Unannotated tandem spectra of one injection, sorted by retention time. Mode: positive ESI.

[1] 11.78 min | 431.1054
	90.9786  5
	149.0264  5
	152.0602  4
	158.9620  13
	163.1182  5
	167.1115  6
	190.1324  4
	226.9512  100
	227.9512  7
	228.9718  5
	252.8760  4
	294.9396  5
	311.2958  6
	362.1778  5
	403.0014  4
	415.2535  9
	428.2374  7
	428.3054  7
	429.1756  6
	429.2097  4
	429.2773  6
	429.3167  12

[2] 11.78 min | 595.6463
	123.1199  41
	151.1076  34
	158.9659  30
	166.0920  35
	193.0570  28
	197.1840  34
	209.1242  28
	226.9501  100
	261.0885  33
	294.9395  49
	325.0744  30
	354.9108  32
	355.0645  30
	396.1689  30
	430.9145  44
	509.2771  36
	525.2829  51
	526.2827  71
	563.8463  30
	593.1976  33
	593.3496  30
	593.6531  49

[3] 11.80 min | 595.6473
	135.0079  38
	136.1091  38
	177.0445  41
	184.8861  60
	210.1074  43
	213.2481  37
	226.9531  59
	254.2933  72
	268.2948  37
	269.9954  42
	282.3204  48
	284.2962  38
	381.1643  44
	395.9291  44
	458.9651  49
	459.0205  63
	509.2801  47
	525.2959  57
	526.2947  100
	538.5843  40
	553.4587  71
	593.6121  39

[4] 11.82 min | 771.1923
	90.9771  10
	122.0938  10
	154.8461  10
	158.9613  27
	226.9492  100
	265.9619  9
	294.9445  13
	335.0081  9
	341.2188  10
	362.9258  46
	419.3088  9
	430.9137  43
	498.9030  34
	500.9275  10
	566.8881  51
	567.9521  9
	568.4311  10
	634.8783  18
	701.3889  11
	702.8601  12
	769.4706  24
	769.5339  20

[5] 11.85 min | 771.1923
	158.9641  11
	226.9505  100
	235.1251  10
	265.9594  15
	294.9414  27
	321.2418  10
	350.1980  11
	362.9243  23
	379.2325  10
	391.2715  12
	430.9130  27
	431.9118  12
	469.9191  10
	498.8969  24
	531.0570  10
	566.8821  30
	634.8757  29
	702.8630  23
	705.8750  9
	711.9564  9
	767.5464  9
	769.5247  12

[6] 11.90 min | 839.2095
	158.9652  11
	189.1225  9
	226.9516  100
	266.1032  9
	302.0740  9
	320.1576  11
	335.1761  9
	362.9288  14
	427.2339  9
	430.9107  23
	469.9207  12
	498.9107  20
	544.0658  9
	566.8901  46
	567.8914  9
	572.9329  10
	634.8868  18
	639.4745  9
	702.8580  17
	702.8900  22
	771.4837  15
	837.5721  11

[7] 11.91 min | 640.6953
	109.0953  43
	135.0067  59
	150.1268  53
	158.9625  43
	162.9998  43
	231.2033  45
	232.9765  44
	265.9631  92
	283.2645  55
	284.2640  52
	311.2965  100
	370.2094  47
	430.9307  65
	440.9447  45
	474.2088  46
	569.3049  74
	570.3185  70
	575.3976  43
	593.3658  67
	637.5068  57
	637.9510  52
	638.4185  46

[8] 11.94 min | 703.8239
	90.9710  13
	158.9609  43
	226.9504  100
	227.9503  28
	265.9570  18
	294.9368  13
	362.9275  42
	371.1728  14
	430.9113  99
	431.9114  17
	461.2469  17
	479.2545  31
	498.9010  27
	504.9297  14
	566.7795  13
	566.8853  14
	567.8951  19
	591.3796  79
	592.3911  29
	634.8594  16
	697.5452  14
	701.5529  21

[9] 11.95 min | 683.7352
	111.1198  75
	265.9554  71
	317.9541  74
	351.2175  60
	354.2442  69
	362.9228  65
	425.1165  78
	440.2003  60
	480.5399  60
	482.0196  65
	494.5844  66
	495.5627  88
	502.9556  60
	553.4777  60
	597.2365  65
	613.3253  100
	614.3275  91
	640.5685  63
	650.4153  82
	669.4328  96
	681.3850  78
	681.5019  69

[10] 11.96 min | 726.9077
	172.1124  45
	181.0571  54
	181.1228  46
	209.0409  41
	226.9515  82
	235.0632  43
	273.1948  51
	277.1417  42
	320.8663  43
	327.1467  100
	362.9320  47
	369.7942  45
	499.2367  85
	522.8570  44
	608.9186  46
	611.3610  47
	659.4733  42
	681.7248  46
	685.4238  90
	723.4857  54
	723.5266  43
	725.0193  42

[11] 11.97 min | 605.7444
	158.9610  84
	226.9552  57
	235.1397  56
	242.9279  54
	254.2895  60
	265.9618  74
	268.9789  65
	279.0597  62
	279.2292  62
	285.2187  56
	310.3131  62
	325.0822  59
	353.2440  73
	362.9047  64
	379.9795  72
	401.9376  93
	403.9333  63
	407.9820  55
	501.0125  72
	520.5826  55
	595.7065  56
	603.4427  100

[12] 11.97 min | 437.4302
	142.0636  49
	164.8229  77
	172.1125  66
	185.8906  70
	195.2279  46
	230.9574  47
	232.9755  51
	235.1214  47
	252.8798  56
	298.9687  51
	300.9673  52
	321.8676  100
	350.2715  49
	369.1291  49
	371.1770  75
	392.3455  49
	434.2765  46
	434.3388  44
	434.7494  51
	435.2295  73
	435.7373  53
	437.4334  73

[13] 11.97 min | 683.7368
	147.0607  38
	150.1238  44
	158.9655  36
	214.1608  39
	226.9516  100
	246.1668  37
	247.1166  41
	285.0675  35
	342.0244  33
	362.9326  34
	379.9096  56
	419.0063  41
	434.1771  35
	456.2315  35
	480.9156  41
	537.2954  39
	597.3174  35
	613.3383  52
	635.3329  41
	680.4257  38
	681.4026  44
	681.4775  57

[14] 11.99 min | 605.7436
	173.0770  33
	197.9782  33
	226.9533  79
	240.2852  32
	244.2179  32
	265.9628  100
	267.9633  30
	268.8467  29
	268.9641  30
	325.3854  31
	336.9278  30
	353.2470  86
	362.9308  62
	401.9424  36
	404.9279  32
	417.2593  29
	469.9296  50
	475.3497  32
	540.9248  34
	601.3756  43
	603.3239  37
	603.4382  39

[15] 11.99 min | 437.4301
	123.1119  76
	142.9504  85
	191.0649  85
	252.8795  50
	269.9635  80
	270.9761  67
	291.1206  67
	300.9655  72
	321.8956  69
	371.1650  100
	371.2174  91
	374.2827  94
	393.2310  89
	394.1153  65
	434.2708  82
	435.2904  63

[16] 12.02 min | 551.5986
	108.0754  73
	122.1161  58
	162.9415  84
	184.2082  63
	186.0870  76
	254.2904  81
	266.9611  61
	282.8897  60
	294.9418  76
	299.3522  60
	331.1999  58
	363.1693  57
	429.3096  55
	481.2595  100
	482.2617  91
	485.2955  67
	503.2518  73
	507.5426  61
	531.7096  84
	548.3770  60
	549.3139  91
	549.3745  67

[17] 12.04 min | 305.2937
	91.0548  77
	256.1621  88
	303.1051  82
	305.2970  100

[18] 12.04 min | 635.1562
	90.9774  11
	158.9629  36
	173.0826  12
	215.0414  10
	221.0818  11
	221.9790  10
	226.9500  100
	227.9548  14
	228.9816  10
	243.9466  13
	264.2721  18
	265.9566  15
	294.9426  10
	353.2424  14
	362.9242  68
	414.8593  12
	430.9147  43
	432.9062  12
	498.8968  30
	569.2999  39
	633.4206  19
	633.4764  14

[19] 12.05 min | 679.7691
	158.9688  22
	182.0563  23
	226.9536  29
	268.2995  25
	362.9361  22
	375.2557  24
	402.2763  21
	415.1876  21
	455.2128  100
	456.2188  35
	472.9016  34
	495.3117  21
	498.9025  21
	529.2562  21
	567.3295  43
	568.3395  33
	613.3913  21
	642.4047  21
	661.4284  21
	676.5626  35
	677.4333  36
	677.4719  23

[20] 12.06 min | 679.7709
	177.0717  29
	179.0709  26
	227.9602  26
	235.0654  30
	257.1291  29
	263.1167  26
	375.2495  91
	376.2545  36
	406.9645  37
	437.2074  32
	455.2228  100
	456.2197  64
	472.9024  37
	495.3051  26
	507.7987  31
	552.3730  26
	567.3441  78
	638.1183  30
	676.5629  41
	677.4185  36
	677.4767  29
	677.5026  44

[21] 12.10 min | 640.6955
	122.0942  54
	129.9923  56
	158.9635  64
	195.0430  60
	244.8963  60
	270.9780  100
	283.2596  58
	309.1106  62
	335.1586  54
	336.9275  65
	356.2530  52
	371.1678  61
	372.1536  62
	375.2150  52
	435.4286  70
	437.0659  66
	498.9084  58
	569.3087  70
	621.6805  65
	623.4923  55
	638.2388  64
	638.6913  58

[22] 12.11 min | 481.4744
	149.0171  22
	219.0984  23
	261.9165  25
	270.3159  23
	274.9181  26
	276.0872  27
	276.9242  21
	296.1831  21
	311.2153  23
	315.0988  24
	342.8722  21
	344.1369  30
	351.7784  23
	366.1203  24
	412.1126  22
	438.4630  22
	439.2632  22
	439.4688  29
	441.2975  100
	442.3026  31
	478.2808  31
	479.2124  21

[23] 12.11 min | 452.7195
	141.1407  39
	169.0312  36
	181.9410  30
	209.0417  30
	242.0549  29
	243.2884  28
	282.3137  30
	300.3437  39
	317.9269  44
	320.2690  36
	347.1627  25
	371.1587  30
	383.2570  30
	393.2259  31
	411.0631  28
	413.2591  59
	413.2928  28
	440.2270  25
	450.1862  31
	450.2909  24
	451.1728  27
	451.2125  100

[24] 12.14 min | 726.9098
	165.0787  53
	179.0727  42
	197.9790  44
	214.1641  49
	226.9516  55
	235.9188  48
	243.1921  71
	252.8864  60
	253.0651  100
	300.9644  51
	309.1297  41
	362.9156  59
	386.1796  43
	569.3514  50
	660.1396  47
	685.4348  90
	686.4267  95
	689.5203  45
	723.4792  72
	723.5665  51
	725.0535  42
	725.3880  44

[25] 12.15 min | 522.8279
	122.1002  46
	125.1285  34
	216.9213  45
	226.9484  35
	255.2997  32
	268.3063  50
	270.2798  33
	320.0087  37
	330.8507  71
	455.3130  81
	456.3256  34
	458.9218  34
	483.1920  37
	485.7889  35
	486.3679  33
	517.3045  38
	519.5505  52
	520.3174  61
	520.3771  36
	520.4225  56
	520.5790  100
	521.2959  37

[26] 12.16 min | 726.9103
	158.9657  21
	207.0727  22
	209.0816  20
	216.9278  50
	226.2500  19
	252.8673  19
	253.0684  31
	301.2101  25
	342.3082  21
	389.3409  21
	464.8953  20
	481.2609  19
	556.8494  23
	592.8156  34
	635.4591  25
	685.4423  100
	686.4346  38
	704.6269  23
	714.8088  22
	723.4673  28
	723.5152  23
	724.4799  21

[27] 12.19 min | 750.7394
	158.9614  8
	181.0438  6
	205.0958  6
	216.9222  6
	226.9513  15
	227.9736  7
	294.9400  7
	330.2499  7
	362.9169  10
	463.2529  7
	477.8746  6
	619.4506  6
	669.1859  6
	683.4298  7
	693.3559  17
	709.3745  100
	710.3856  38
	711.3749  53
	712.3809  18
	746.8376  10
	747.8478  15
	748.5496  6

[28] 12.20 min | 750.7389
	158.9629  6
	223.9634  7
	226.9492  19
	270.1781  7
	342.9269  6
	401.1993  8
	447.8926  8
	482.9734  7
	615.8324  7
	674.4937  6
	684.4380  7
	693.3481  9
	694.3467  11
	695.3442  7
	709.3798  100
	710.3821  77
	711.3783  57
	712.3787  24
	713.3732  10
	746.8305  8
	747.8625  6
	748.8470  7

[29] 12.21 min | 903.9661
	105.0721  9
	226.9504  100
	256.9746  9
	283.2603  13
	294.9429  24
	297.9650  10
	320.0300  10
	325.0692  10
	362.9260  25
	430.9106  20
	432.9224  11
	498.9015  19
	566.8773  18
	574.4944  10
	577.0103  13
	634.8635  26
	702.8609  19
	705.5250  10
	770.8480  23
	770.9182  12
	799.8326  10
	831.5668  11

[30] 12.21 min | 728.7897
	158.9616  42
	161.0593  31
	226.9509  26
	235.0485  25
	243.9486  24
	265.9694  47
	323.1376  30
	349.2152  31
	362.9228  25
	455.8709  30
	583.4321  28
	592.8198  25
	646.9608  31
	654.4467  33
	685.4328  100
	686.4272  96
	687.4307  58
	696.4595  25
	725.4194  36
	726.4598  29
	726.5931  38
	726.7952  35

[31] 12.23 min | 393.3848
	120.9882  35
	158.9665  79
	167.0812  34
	223.0207  35
	226.9499  72
	251.0421  32
	257.0640  38
	259.1161  37
	271.0914  34
	280.3146  48
	324.1758  33
	345.2448  44
	349.2154  45
	364.7584  40
	390.2516  35
	391.1530  32
	391.2014  100
	391.2474  45
	391.2800  59

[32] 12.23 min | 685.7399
	135.0064  7
	140.9661  6
	158.9624  6
	167.0581  6
	189.8588  6
	221.0847  13
	226.9521  10
	257.1023  6
	257.9037  6
	265.9624  6
	366.9084  6
	415.1713  7
	430.9008  8
	498.9035  7
	565.4888  6
	570.7241  6
	637.9043  7
	641.5829  6
	650.4374  6
	683.4300  100
	683.5452  9
	684.1915  9

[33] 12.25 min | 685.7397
	150.1230  11
	158.9630  20
	226.9498  18
	262.0999  14
	270.9801  11
	281.0446  12
	282.0575  10
	355.0633  13
	430.0886  16
	447.9087  16
	494.5664  13
	498.9092  16
	532.8691  11
	557.2958  10
	618.5018  10
	621.8959  9
	623.9268  10
	625.9013  10
	681.7164  10
	683.1041  10
	683.4331  100
	684.2121  12

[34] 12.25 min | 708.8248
	226.9577  22
	269.1361  11
	300.9713  10
	419.2026  10
	439.1989  31
	440.2051  23
	447.9285  11
	495.2621  100
	496.2707  35
	497.2721  10
	551.3259  64
	552.3330  24
	553.3317  18
	607.3963  14
	608.3998  17
	661.3823  10
	663.4496  88
	664.4529  55
	665.4475  13
	705.4952  12
	706.1308  14
	707.1248  10

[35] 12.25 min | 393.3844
	149.0218  75
	158.9630  78
	184.8805  75
	191.0944  58
	196.1858  63
	226.9423  40
	233.8788  67
	327.1703  77
	327.2062  90
	362.1905  100
	391.1939  45
	391.2741  90

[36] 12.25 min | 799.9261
	121.0868  13
	131.1756  13
	134.1201  12
	136.1125  100
	137.0903  13
	226.9496  27
	265.9629  14
	315.9821  12
	362.9307  22
	379.9337  12
	409.0967  13
	432.9268  12
	441.7934  13
	473.6577  15
	495.5774  12
	566.8827  12
	631.4067  14
	633.9157  12
	686.4546  14
	728.4647  14
	797.5472  20
	797.6362  14

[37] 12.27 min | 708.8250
	226.9482  6
	265.9501  3
	327.0774  5
	383.1359  6
	439.2026  30
	440.2097  9
	441.2030  3
	495.2657  100
	496.2708  36
	497.2674  14
	551.3266  66
	552.3322  22
	553.3391  8
	607.3871  21
	608.3886  14
	663.4543  68
	663.5395  5
	664.4549  28
	665.4658  9
	705.4313  4
	706.4652  4
	707.1262  5

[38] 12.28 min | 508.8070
	119.9552  44
	155.0667  56
	156.0764  64
	160.9660  45
	162.9435  52
	166.0872  57
	209.1105  51
	218.8333  65
	234.0674  52
	239.0922  48
	284.3295  43
	355.9247  47
	371.0281  44
	421.2195  53
	425.1833  43
	438.2254  50
	441.2999  83
	450.5049  49
	469.7772  45
	471.0948  100
	506.5624  100
	506.8015  62

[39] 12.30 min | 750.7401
	94.0849  2
	663.6148  3
	685.6006  14
	686.6042  5
	693.5203  8
	694.5148  3
	695.5090  2
	709.5538  100
	710.5554  47
	711.5526  56
	712.5546  17
	713.5574  5
	748.0394  3

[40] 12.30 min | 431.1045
	90.9965  7
	157.0233  8
	159.0031  17
	160.0020  6
	161.1291  7
	178.0236  6
	218.1220  6
	227.0064  100
	228.0118  6
	229.0165  6
	229.1430  6
	284.1843  6
	295.0091  10
	297.1596  7
	311.3712  9
	348.9550  6
	363.0154  8
	363.3364  6
	368.2724  7
	429.3794  6
	429.4182  19
	429.4831  6

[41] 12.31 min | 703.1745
	159.0016  26
	227.0039  32
	262.2444  6
	293.2076  5
	346.2472  6
	363.0135  17
	368.2686  5
	383.2245  5
	431.0196  36
	432.0180  5
	433.0217  5
	439.3087  28
	495.3862  100
	499.0202  5
	551.4604  19
	567.0297  23
	607.5398  16
	634.5818  5
	635.0202  5
	658.1704  5
	663.6143  65
	701.5772  23

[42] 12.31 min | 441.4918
	109.1238  55
	159.0018  58
	166.1280  70
	238.0319  76
	264.9614  73
	274.2003  83
	275.1746  65
	317.3128  53
	357.2217  59
	371.2518  100
	371.3105  38
	372.2621  62
	373.1840  59
	389.8016  71
	390.3046  86
	403.3411  85
	411.2803  70
	438.3470  56
	439.3611  65

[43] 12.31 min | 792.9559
	130.1099  11
	130.1318  10
	136.1441  100
	218.9780  9
	227.0053  11
	266.0296  13
	320.9585  9
	329.2691  10
	422.0067  9
	431.0184  10
	462.8791  9
	463.3836  59
	464.8891  15
	685.5956  26
	686.5950  11
	709.5474  18
	710.5604  12
	711.5415  19
	712.5463  15
	754.5978  10
	772.9205  9
	789.6279  11

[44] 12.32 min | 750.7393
	495.3876  2
	496.3854  2
	685.5991  18
	686.6074  4
	693.5225  5
	709.5551  100
	710.5584  36
	711.5541  54
	712.5581  22
	713.5536  5

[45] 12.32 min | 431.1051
	90.9919  7
	149.0587  8
	159.0035  15
	171.1492  6
	172.1555  6
	227.0077  100
	228.0109  12
	229.0159  10
	250.0270  6
	295.0140  6
	299.2394  7
	311.3657  6
	312.3708  7
	313.3810  6
	363.0156  11
	374.3508  6
	429.2686  6
	429.3411  6
	429.3729  8
	429.4214  18

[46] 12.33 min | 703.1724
	159.0018  14
	162.0529  5
	227.0064  48
	289.1818  7
	295.0103  6
	345.2375  5
	361.2190  6
	363.0177  14
	431.0211  30
	433.0182  6
	439.3114  38
	495.3886  100
	498.4684  4
	499.0258  15
	551.4633  55
	567.0240  10
	586.5754  5
	607.5354  19
	663.6134  57
	674.0410  5
	685.5945  10
	701.5767  21

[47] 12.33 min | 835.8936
	159.0020  10
	173.0731  4
	173.1201  100
	174.1248  14
	175.1662  7
	176.1854  7
	227.0060  34
	293.2938  4
	363.0147  5
	401.4384  4
	508.4245  4
	567.0268  12
	630.0106  4
	635.0258  8
	685.6038  8
	686.6115  4
	703.0306  11
	771.0382  5
	771.0797  5
	771.6965  5
	832.7869  5
	833.8011  4

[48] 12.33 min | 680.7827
	209.1709  3
	227.0057  4
	368.7663  3
	379.2213  3
	383.2354  4
	384.2403  4
	415.1484  3
	439.3055  14
	440.3160  7
	495.3849  76
	496.3870  25
	497.3897  10
	551.4606  38
	552.4631  9
	553.4775  4
	607.5394  13
	608.5422  6
	663.6118  100
	664.6205  45
	665.6201  12
	678.6393  3
	678.7006  5

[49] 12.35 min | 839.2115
	158.9643  18
	173.0788  100
	174.0801  20
	174.1291  9
	175.1254  22
	176.1251  12
	176.1447  11
	226.9505  59
	290.9681  7
	361.0193  7
	362.9293  16
	430.9156  25
	431.9347  13
	566.8917  18
	634.8853  7
	685.4301  12
	685.4427  9
	686.4401  9
	702.8639  22
	770.8477  8
	772.4730  8
	837.5784  14

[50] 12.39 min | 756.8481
	93.0537  4
	151.1501  5
	158.9622  5
	176.9469  4
	226.9513  11
	271.3248  4
	299.0767  4
	419.8761  5
	430.9076  4
	685.4297  27
	686.4373  12
	687.4337  9
	696.3492  5
	711.3823  15
	712.3818  100
	713.3831  32
	714.3948  7
	727.6024  5
	753.4203  8
	753.5112  6
	754.1860  5
	754.6592  6

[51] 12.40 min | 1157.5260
	158.9650  8
	226.9500  21
	227.9581  6
	362.9214  14
	382.4130  6
	406.9718  5
	426.1902  5
	430.9152  16
	447.9142  6
	493.5390  6
	494.5686  100
	495.5667  48
	496.5846  14
	614.8276  5
	686.4499  6
	690.5413  5
	702.9086  5
	991.8180  6
	1041.8843  6
	1043.1498  5
	1058.7650  5
	1088.9512  5

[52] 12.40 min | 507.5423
	113.0605  40
	136.1071  48
	201.0680  43
	207.9533  40
	226.9534  100
	300.9687  51
	301.2138  43
	311.1387  46
	369.0926  41
	399.2424  56
	421.2062  45
	438.2356  69
	439.1640  90
	441.3028  66
	468.4040  41
	472.7674  48
	496.3231  40
	504.2755  77
	504.5136  65
	504.8297  51
	505.1337  44
	505.5146  89

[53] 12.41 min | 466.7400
	127.1527  36
	134.0207  23
	141.0952  31
	150.1261  24
	158.9587  30
	159.9650  25
	197.9751  27
	215.2538  23
	226.9493  92
	228.9539  28
	265.9613  68
	283.1792  32
	334.1007  34
	421.1385  28
	438.0698  24
	439.1990  31
	463.2559  31
	463.2881  52
	463.7778  46
	464.2296  24
	464.2815  100
	464.7699  24

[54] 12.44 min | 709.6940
	226.9487  31
	226.9773  11
	362.9245  9
	439.2038  19
	440.2100  20
	495.2660  82
	496.2619  47
	497.2519  13
	497.2867  15
	498.8894  12
	551.3214  49
	552.3331  13
	605.6741  11
	607.3985  18
	608.3846  25
	641.4918  9
	641.8294  10
	663.4488  100
	664.4464  89
	665.4518  33
	666.4653  14
	706.5547  13

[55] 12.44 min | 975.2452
	107.9653  10
	158.9625  11
	209.0385  11
	226.9511  100
	228.9582  9
	294.9389  15
	315.1015  19
	318.0825  10
	331.1985  9
	362.9250  51
	430.9177  35
	494.5569  15
	495.5891  21
	498.8962  16
	566.8769  19
	634.8840  15
	702.8679  23
	770.8580  18
	782.8798  10
	838.8434  14
	939.8069  10
	973.7001  24

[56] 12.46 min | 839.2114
	107.0639  9
	173.1036  8
	181.1314  9
	226.9507  100
	227.9549  19
	294.9400  10
	306.1851  8
	339.1466  8
	362.9240  36
	430.9114  33
	455.3194  7
	498.8986  13
	538.9444  7
	540.8583  7
	566.8886  43
	585.3584  8
	634.8713  20
	702.8599  28
	703.8945  9
	770.8386  13
	771.4805  17
	772.4762  10

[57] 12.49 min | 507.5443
	133.0893  68
	151.1496  54
	158.9604  53
	239.0491  59
	263.1186  63
	265.9500  50
	307.1673  58
	320.8635  59
	419.2305  53
	430.9232  54
	435.2190  54
	437.2315  100
	439.2389  51
	441.2894  83
	442.3044  54
	459.2928  62
	464.5138  50
	469.3589  67
	472.2556  54
	504.3410  59
	504.5152  58
	505.2959  55

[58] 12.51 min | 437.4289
	129.9891  44
	172.1106  58
	227.1973  48
	231.0945  44
	237.1126  61
	240.9205  47
	273.1302  61
	300.8891  60
	300.9789  53
	303.1331  46
	325.2055  62
	350.3288  56
	357.1465  60
	365.1241  66
	369.4136  60
	402.2293  62
	434.2828  39
	435.2081  53
	435.2884  48
	435.3813  100

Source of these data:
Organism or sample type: Cyanobacteria
Mass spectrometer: maXis
Preparation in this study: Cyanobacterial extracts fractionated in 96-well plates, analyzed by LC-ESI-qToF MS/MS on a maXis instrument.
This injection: method: LC-ESI-qToF MS/MS, maXis
Study: Cyanobacteria
Accession: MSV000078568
